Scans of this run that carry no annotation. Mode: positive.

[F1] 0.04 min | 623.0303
393.970[140]
413.973[74]
415.971[89]
455.986[183]
475.991[146]
477.987[318]
540.005[886]
541.007[87]
558.018[264]
623.031[1000]

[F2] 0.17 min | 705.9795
84.910[38]
86.094[43]
90.974[31]
115.035[36]
582.016[31]
602.023[121]
622.032[40]
644.011[1000]
645.014[174]
685.971[35]
705.981[256]

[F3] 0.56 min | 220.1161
92.023[51]
119.034[452]
121.048[117]
136.059[99]
148.059[1000]
149.062[59]
160.059[41]
185.081[31]
220.117[85]

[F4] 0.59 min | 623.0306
351.956[51]
393.970[87]
413.977[79]
415.970[80]
455.989[116]
475.993[148]
477.988[256]
540.005[730]
541.006[71]
558.017[191]
623.032[1000]

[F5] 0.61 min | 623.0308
331.955[58]
351.959[43]
393.970[132]
413.974[81]
415.970[89]
455.985[110]
475.995[131]
477.989[293]
540.005[693]
541.009[81]
558.015[243]
623.031[1000]

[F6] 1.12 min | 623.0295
125.989[45]
269.935[60]
289.938[40]
331.953[109]
351.959[52]
393.969[171]
413.975[120]
415.972[133]
455.986[139]
457.980[56]
475.993[154]
477.987[268]
540.005[893]
541.007[96]
558.018[304]
559.020[41]
623.031[1000]

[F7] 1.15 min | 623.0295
331.955[73]
333.947[41]
351.961[50]
353.956[45]
393.967[167]
413.974[98]
415.969[102]
455.985[122]
457.984[47]
475.993[129]
477.988[277]
478.986[59]
540.004[897]
541.004[90]
558.015[240]
623.031[1000]

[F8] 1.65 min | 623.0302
331.951[80]
351.957[57]
353.954[39]
373.967[46]
393.970[133]
413.976[91]
415.970[108]
455.987[135]
457.982[53]
475.994[149]
477.988[309]
478.995[40]
540.006[895]
541.005[69]
558.015[292]
623.032[1000]

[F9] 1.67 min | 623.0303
125.989[40]
289.939[60]
331.952[49]
333.950[42]
351.959[48]
393.970[147]
395.965[38]
413.977[103]
415.972[89]
455.986[127]
457.985[47]
475.993[185]
477.988[341]
478.991[39]
540.005[879]
541.008[108]
558.019[225]
623.032[1000]

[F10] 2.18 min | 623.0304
289.940[45]
291.939[38]
331.953[78]
351.960[42]
393.969[150]
413.978[81]
415.970[111]
455.986[80]
457.978[52]
475.991[168]
477.989[350]
540.004[821]
541.006[94]
558.016[224]
623.032[1000]

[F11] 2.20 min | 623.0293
331.951[62]
352.944[39]
393.967[135]
413.974[103]
415.968[63]
455.988[165]
457.981[40]
475.994[175]
477.987[357]
478.990[41]
540.005[896]
541.003[100]
558.017[257]
602.028[39]
623.030[1000]

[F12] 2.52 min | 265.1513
74.928[39]
81.043[72]
83.047[47]
95.061[49]
123.053[120]
123.089[243]
124.058[66]
146.093[46]
147.089[59]
158.929[41]
165.099[1000]
166.107[45]
252.944[40]
265.154[227]

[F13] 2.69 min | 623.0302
289.939[61]
331.949[86]
351.958[40]
353.955[37]
393.970[141]
395.965[38]
413.971[125]
415.969[110]
455.986[161]
457.981[50]
475.994[143]
477.988[312]
540.006[837]
541.005[85]
558.016[253]
559.025[40]
623.032[1000]

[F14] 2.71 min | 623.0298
269.937[42]
331.953[64]
393.972[130]
413.974[85]
415.971[87]
455.986[122]
457.984[48]
475.993[123]
477.986[353]
540.004[768]
541.006[87]
558.017[235]
623.031[1000]

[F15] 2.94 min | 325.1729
82.065[114]
84.052[59]
84.958[44]
101.058[138]
107.051[144]
110.068[56]
136.059[90]
148.060[244]
161.103[52]
189.100[114]
202.102[81]
207.110[1000]
208.093[47]
208.115[113]
220.116[309]
221.114[44]
267.911[50]
325.171[336]

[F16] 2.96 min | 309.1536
84.079[113]
104.105[101]
129.023[355]
151.037[315]
173.051[216]
181.047[515]
182.054[99]
225.074[795]
226.076[119]
231.063[346]
260.067[194]
264.017[96]
275.090[1000]
276.091[196]
280.119[279]
282.026[102]
293.148[127]
307.151[153]

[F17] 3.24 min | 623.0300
331.954[52]
393.968[105]
413.974[45]
415.972[72]
455.986[98]
475.993[105]
477.986[213]
478.988[39]
540.006[687]
541.004[56]
558.015[148]
623.033[1000]

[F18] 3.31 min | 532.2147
231.063[77]
237.089[51]
261.076[35]
265.082[40]
275.088[128]
293.082[97]
297.116[52]
325.104[41]
342.111[55]
351.084[44]
357.130[54]
473.143[1000]
474.143[246]
475.147[60]
532.219[64]

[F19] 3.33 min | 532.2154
143.030[60]
231.052[49]
261.067[57]
265.081[138]
270.832[45]
275.092[170]
293.081[46]
297.109[49]
298.116[48]
325.107[92]
342.105[56]
351.082[46]
355.113[49]
357.134[53]
448.172[50]
473.144[1000]
474.149[197]
492.336[56]

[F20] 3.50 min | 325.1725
108.078[51]
121.063[45]
123.091[44]
126.088[105]
136.074[1000]
137.077[43]
139.002[41]
140.074[79]
149.021[83]
164.069[843]
165.076[88]
180.088[43]
205.139[64]
221.047[168]
223.140[55]
239.054[65]
257.068[126]
281.065[42]

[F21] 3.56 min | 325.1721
83.083[188]
84.959[54]
126.087[244]
136.074[1000]
137.060[276]
163.071[57]
164.068[416]
165.053[96]
182.083[82]
259.126[58]
267.915[60]
280.937[79]

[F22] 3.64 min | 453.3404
100.110[286]
111.041[74]
139.084[65]
164.068[43]
182.152[115]
209.162[352]
210.145[592]
211.151[56]
226.187[219]
228.157[49]
326.279[277]
336.226[225]
344.316[45]
435.330[381]
436.332[53]
453.342[1000]

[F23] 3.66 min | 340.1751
152.065[412]
164.067[431]
165.066[438]
182.078[418]
267.062[510]
340.174[1000]

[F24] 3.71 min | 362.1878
112.090[108]
222.092[100]
241.124[112]
260.131[110]
278.694[97]
296.059[125]
338.910[154]
359.682[215]
360.191[130]
362.189[1000]

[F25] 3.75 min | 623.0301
290.921[40]
291.934[39]
331.952[56]
351.961[41]
353.957[45]
373.965[39]
393.970[173]
395.966[48]
413.975[92]
415.972[93]
455.985[132]
457.984[55]
475.990[110]
477.988[318]
540.004[777]
541.009[136]
558.015[269]
623.031[1000]

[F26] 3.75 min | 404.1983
220.022[79]
256.051[108]
334.170[72]
377.105[65]
381.133[103]
382.140[70]
404.201[1000]

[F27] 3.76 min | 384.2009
188.914[53]
266.900[41]
320.000[40]
381.207[52]
381.692[102]
384.201[1000]

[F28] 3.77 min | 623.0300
289.940[40]
311.945[51]
331.949[65]
351.955[56]
393.972[102]
413.972[110]
415.974[74]
455.985[158]
457.985[70]
475.994[144]
477.988[362]
478.990[63]
540.005[876]
541.009[129]
558.015[289]
623.031[1000]

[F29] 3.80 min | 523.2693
90.976[36]
196.103[50]
199.176[37]
327.143[37]
339.174[42]
369.130[37]
421.017[42]
423.018[38]
444.465[44]
503.222[40]
520.266[99]
520.762[59]
521.212[36]
521.264[65]
523.271[1000]

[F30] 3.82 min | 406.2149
89.061[60]
323.004[51]
381.197[47]
403.710[122]
406.216[1000]

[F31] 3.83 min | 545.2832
353.923[29]
526.215[42]
542.280[112]
542.775[107]
543.277[34]
545.283[1000]

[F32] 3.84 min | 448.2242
83.049[57]
185.125[48]
290.069[47]
338.951[61]
368.082[60]
381.127[46]
432.209[67]
448.228[1000]

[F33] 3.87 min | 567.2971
144.075[21]
180.098[39]
199.096[21]
283.172[22]
469.109[22]
494.948[20]
519.119[22]
564.287[95]
564.791[77]
565.175[21]
565.245[19]
565.291[68]
565.796[52]
567.301[1000]

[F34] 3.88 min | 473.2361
171.075[232]
180.062[112]
180.100[1000]
181.102[198]
210.106[118]
309.077[153]
348.160[138]
349.146[153]
350.171[568]
373.125[127]
392.132[114]
415.231[258]
425.110[122]
470.236[230]
470.736[312]

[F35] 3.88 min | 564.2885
89.059[294]
441.183[229]
564.289[1000]

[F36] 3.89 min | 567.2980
89.058[71]
133.084[97]
180.099[26]
201.121[30]
272.120[31]
283.178[34]
331.179[33]
365.122[28]
445.222[26]
481.288[28]
564.291[200]
564.791[79]
565.293[82]
567.298[1000]

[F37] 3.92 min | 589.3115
89.059[21]
133.084[61]
137.057[46]
180.100[23]
254.116[20]
285.123[24]
345.146[26]
419.184[20]
504.850[21]
558.020[25]
586.300[151]
586.805[96]
587.662[20]
589.310[1000]

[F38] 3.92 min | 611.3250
133.082[69]
177.109[64]
290.075[39]
306.109[43]
330.751[43]
338.203[40]
608.310[212]
608.817[83]
609.273[55]
609.310[63]
611.326[1000]

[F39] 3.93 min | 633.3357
507.978[63]
630.258[61]
630.330[148]
630.839[98]
631.835[57]
633.337[1000]

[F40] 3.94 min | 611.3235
133.085[18]
180.099[24]
233.072[17]
303.160[17]
305.182[19]
306.112[17]
485.186[17]
521.285[19]
526.951[16]
560.976[17]
593.272[16]
608.318[121]
608.823[59]
609.279[36]
609.822[19]
611.324[1000]

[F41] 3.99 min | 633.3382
89.057[74]
133.082[140]
177.106[33]
178.114[38]
415.219[39]
481.249[48]
528.840[44]
630.330[122]
630.832[109]
631.332[78]
633.339[1000]

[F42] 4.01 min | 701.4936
133.084[37]
361.171[94]
432.128[30]
620.943[32]
622.031[33]
644.003[70]
699.379[405]
699.875[207]
701.494[1000]

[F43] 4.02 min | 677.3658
89.057[58]
133.085[183]
361.164[77]
674.360[156]
674.857[121]
675.252[50]
675.319[51]
677.366[1000]

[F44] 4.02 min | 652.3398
177.109[492]
178.109[389]
239.148[337]
294.159[389]
437.244[301]
635.320[306]
652.343[1000]

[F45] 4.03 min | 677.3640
133.085[55]
134.091[42]
177.107[30]
393.210[45]
395.148[32]
525.348[30]
674.272[38]
674.356[108]
674.878[64]
675.362[57]
677.363[1000]

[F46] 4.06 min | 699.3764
361.182[64]
362.173[61]
371.224[43]
415.251[42]
688.374[43]
696.373[153]
696.871[85]
697.207[43]
697.374[63]
699.377[1000]

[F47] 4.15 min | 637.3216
343.163[307]
344.171[1000]
345.175[236]
469.256[220]
470.257[74]
512.236[133]
513.240[47]
637.322[425]

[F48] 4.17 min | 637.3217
343.163[342]
344.171[1000]
345.174[188]
469.255[250]
470.258[75]
512.237[138]
513.247[51]
637.323[369]

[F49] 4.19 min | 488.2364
128.069[31]
138.090[32]
182.089[87]
301.164[32]
343.174[83]
344.177[30]
345.143[277]
346.144[47]
347.145[36]
361.185[1000]
362.187[168]
363.189[34]
486.270[171]

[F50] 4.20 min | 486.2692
126.088[56]
181.104[36]
196.105[80]
229.190[34]
325.162[40]
327.136[32]
343.174[107]
345.141[192]
346.149[31]
359.192[83]
360.222[35]
361.185[1000]
362.186[234]
363.190[86]
484.310[32]
486.267[122]

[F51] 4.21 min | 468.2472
83.084[68]
110.070[44]
126.090[218]
156.074[64]
166.083[125]
178.083[88]
180.101[87]
181.101[46]
265.112[46]
272.150[47]
285.154[124]
289.163[42]
295.057[46]
303.168[93]
341.115[48]
344.171[253]
345.178[1000]
346.179[133]

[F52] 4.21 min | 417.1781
107.047[1000]
108.048[71]
130.061[409]
146.058[226]
180.099[71]
188.068[943]
189.069[56]
200.070[64]
205.099[56]
206.097[70]
219.068[45]
234.086[143]
236.103[165]
282.159[63]
294.109[255]
295.115[64]
333.127[40]

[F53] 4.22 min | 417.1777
107.047[1000]
108.050[121]
130.062[436]
131.066[83]
144.079[64]
146.058[245]
147.059[36]
170.056[40]
188.068[937]
189.073[62]
200.070[31]
234.089[175]
235.094[77]
236.103[58]
237.108[31]
272.124[31]
294.108[231]
295.114[63]

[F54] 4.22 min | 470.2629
83.084[31]
126.089[71]
152.069[63]
166.084[129]
180.098[80]
273.161[30]
285.157[90]
344.169[202]
345.178[1000]
346.183[217]
470.265[310]

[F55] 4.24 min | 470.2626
126.089[69]
166.083[92]
180.099[57]
272.149[33]
285.159[51]
344.170[136]
345.178[1000]
346.182[135]
347.184[30]
470.262[381]

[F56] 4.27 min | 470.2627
126.089[92]
166.085[101]
180.100[42]
285.154[44]
303.169[31]
344.173[79]
345.179[1000]
346.183[204]
470.262[401]

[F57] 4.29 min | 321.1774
83.084[336]
84.083[37]
84.959[38]
108.079[1000]
109.082[156]
122.094[107]
126.088[142]
134.095[57]
136.073[959]
137.075[73]
150.088[833]
151.092[57]
168.101[296]
169.104[38]
178.083[119]
196.095[85]
261.157[52]
275.169[34]

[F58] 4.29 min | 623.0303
331.953[69]
351.962[48]
393.969[117]
413.975[132]
415.972[96]
455.984[117]
475.993[178]
477.989[284]
478.984[47]
540.006[750]
541.007[81]
558.018[246]
623.034[1000]

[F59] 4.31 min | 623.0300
245.934[41]
289.941[41]
331.954[58]
351.957[47]
393.970[131]
413.976[86]
415.968[99]
455.988[95]
457.985[45]
475.988[127]
477.988[265]
496.002[34]
540.005[692]
541.007[106]
558.017[205]
623.032[1000]

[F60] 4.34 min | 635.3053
343.127[140]
344.130[67]
510.221[1000]
511.224[365]
512.229[73]
635.305[388]

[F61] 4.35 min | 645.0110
333.066[377]
502.252[968]
503.248[299]
527.216[254]
597.080[262]
627.335[935]
645.014[1000]

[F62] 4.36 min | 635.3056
180.100[68]
343.128[179]
344.131[35]
456.151[31]
510.111[31]
510.223[1000]
511.225[321]
512.231[106]
635.306[342]

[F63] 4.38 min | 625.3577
301.154[35]
343.163[44]
344.170[122]
345.173[46]
393.969[34]
455.986[31]
468.247[362]
469.252[121]
475.992[38]
477.986[53]
540.008[129]
558.013[46]
593.334[242]
594.336[106]
622.028[1000]
623.032[254]

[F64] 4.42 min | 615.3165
148.071[188]
190.082[241]
202.082[579]
281.162[121]
315.166[335]
325.150[94]
327.167[234]
345.182[79]
365.144[70]
367.162[261]
470.263[164]
492.247[1000]
493.247[196]
494.251[68]
508.210[148]
595.348[166]
596.360[77]
615.313[141]

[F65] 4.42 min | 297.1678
83.084[714]
84.088[123]
124.072[265]
125.081[269]
126.090[1000]
127.098[132]
134.093[119]
152.068[207]
164.067[106]
166.084[906]
180.099[279]
212.131[103]
225.138[103]
256.112[86]
271.143[132]
272.142[106]
285.159[712]
286.159[291]

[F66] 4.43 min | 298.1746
83.084[572]
108.077[84]
124.073[198]
126.089[1000]
150.090[88]
152.068[166]
160.071[81]
166.084[847]
178.084[171]
180.097[284]
181.100[73]
211.119[111]
212.129[113]
213.132[165]
267.147[89]
271.145[101]
272.148[218]
285.158[790]

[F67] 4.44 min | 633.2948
126.089[68]
345.184[79]
383.127[442]
384.128[112]
401.135[685]
402.140[171]
438.663[76]
470.264[282]
471.267[108]
508.209[1000]
509.212[400]
510.209[70]
526.217[176]
528.227[89]
530.198[63]
595.352[169]
596.347[137]
633.296[814]

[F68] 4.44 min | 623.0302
289.941[47]
331.953[73]
344.172[74]
351.956[48]
393.970[128]
413.977[89]
415.971[106]
455.985[176]
468.248[166]
469.256[49]
470.262[53]
475.989[122]
477.988[216]
540.007[736]
541.004[105]
558.016[227]
593.331[152]
623.031[1000]

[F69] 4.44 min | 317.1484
83.084[668]
84.086[84]
125.081[94]
126.089[1000]
134.094[210]
218.047[198]
224.059[218]
236.060[199]
237.093[79]
241.132[82]
242.068[197]
254.068[139]
268.085[128]
272.078[80]
290.154[111]
299.166[108]
299.227[75]
317.146[157]

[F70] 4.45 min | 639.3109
180.100[86]
212.065[65]
335.133[67]
345.156[200]
346.156[85]
388.132[71]
389.141[566]
390.145[126]
470.246[190]
471.240[68]
514.228[1000]
515.065[76]
515.231[244]
516.238[80]
530.200[67]
595.330[80]
637.304[169]
639.316[515]

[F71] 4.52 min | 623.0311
289.939[45]
331.954[55]
344.169[77]
351.957[50]
393.970[100]
413.975[82]
415.975[88]
455.987[94]
468.246[187]
469.251[67]
475.994[146]
477.987[230]
540.004[717]
541.007[96]
558.016[214]
593.331[177]
594.340[43]
623.031[1000]

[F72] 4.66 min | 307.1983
83.084[59]
84.085[34]
93.069[50]
105.068[36]
108.080[31]
109.089[47]
119.083[67]
120.082[36]
122.094[1000]
123.097[94]
126.088[46]
136.109[98]
148.079[34]
164.105[111]
180.099[37]
182.115[410]
183.118[46]
247.173[62]

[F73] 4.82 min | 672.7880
73.028[119]
87.043[226]
89.058[666]
102.065[482]
117.089[158]
124.078[526]
133.083[1000]
144.075[237]
146.091[344]
155.096[129]
166.087[350]
168.106[113]
175.089[107]
177.111[561]
178.112[97]
188.100[408]
221.134[205]
265.160[111]

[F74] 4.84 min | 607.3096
73.027[438]
80.053[153]
87.043[183]
89.058[896]
102.066[673]
117.089[194]
124.078[402]
133.083[1000]
144.075[323]
146.091[364]
166.088[298]
177.111[551]
180.099[448]
188.100[269]
464.216[408]
465.227[514]
466.229[248]
589.301[365]

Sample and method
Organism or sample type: Homo sapiens
Instrument: maXis
Preparation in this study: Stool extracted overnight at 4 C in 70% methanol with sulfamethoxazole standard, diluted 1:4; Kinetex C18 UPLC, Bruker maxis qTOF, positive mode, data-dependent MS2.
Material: feces
Clinical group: Crohn's disease
Study: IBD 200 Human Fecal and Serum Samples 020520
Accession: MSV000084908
